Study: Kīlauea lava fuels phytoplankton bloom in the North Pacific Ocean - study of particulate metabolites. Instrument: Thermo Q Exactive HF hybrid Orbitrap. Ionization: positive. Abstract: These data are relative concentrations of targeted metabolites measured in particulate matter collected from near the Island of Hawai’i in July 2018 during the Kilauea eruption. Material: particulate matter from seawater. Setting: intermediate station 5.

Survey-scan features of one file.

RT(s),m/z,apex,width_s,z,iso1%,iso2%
607,155.1066,8.5e4,3,-,-,-
607,269.2112,2.5e5,3,1,17,-
607,156.9906,1.7e5,4,-,-,-
607,223.2057,6.4e4,3,-,-,-
607,277.2163,6.1e4,5,-,-,-
607,251.2006,5.7e4,3,-,-,-
607,102.0264,6.5e4,10,-,-,-
607,167.5484,6.4e4,6,-,-,-
608,235.1107,3.4e4,2,-,-,-
608,331.2035,1.2e5,3,1,18,34
608,349.2141,1.1e5,4,-,-,-
608,351.2111,4.3e4,3,-,-,-
608,255.2319,4.2e4,4,-,-,-
609,209.0767,8.0e4,25,-,-,-
609,288.9388,6.3e4,241,-,-,-
609,188.5634,1.6e5,6,-,-,-
609,349.2738,8.8e4,2,1,26,-
609,292.9593,6.4e4,107,-,-,-
610,124.0413,9.5e4,8,-,-,-
610,94.5468,1.6e5,12,-,-,-
610,342.1916,4.6e4,5,-,-,-
611,109.5219,2.3e5,283,-,-,-
611,183.9885,4.7e4,20,-,-,-
611,163.0013,3.4e4,18,-,-,-
611,172.9564,4.9e5,103,-,-,-
611,102.0421,6.5e4,15,-,-,-
612,258.2792,1.7e5,4,1,19,-
612,99.0141,3.6e4,6,-,-,-
612,199.9879,6.8e5,35,-,-,-
612,366.2407,1.3e5,3,1,19,29
612,277.2163,5.5e4,3,-,-,-
612,371.1960,5.4e4,3,-,-,-
613,325.2373,5.9e5,3,1,22,-
613,307.2267,2.3e5,3,1,19,-
613,95.0496,1.3e5,6,-,-,-
613,349.2140,1.2e5,3,1,20,32
613,331.2034,1.2e5,3,1,20,-
613,347.2193,6.9e4,3,-,-,-
613,370.2953,5.6e4,3,-,-,-
613,289.2162,5.2e4,3,-,-,-
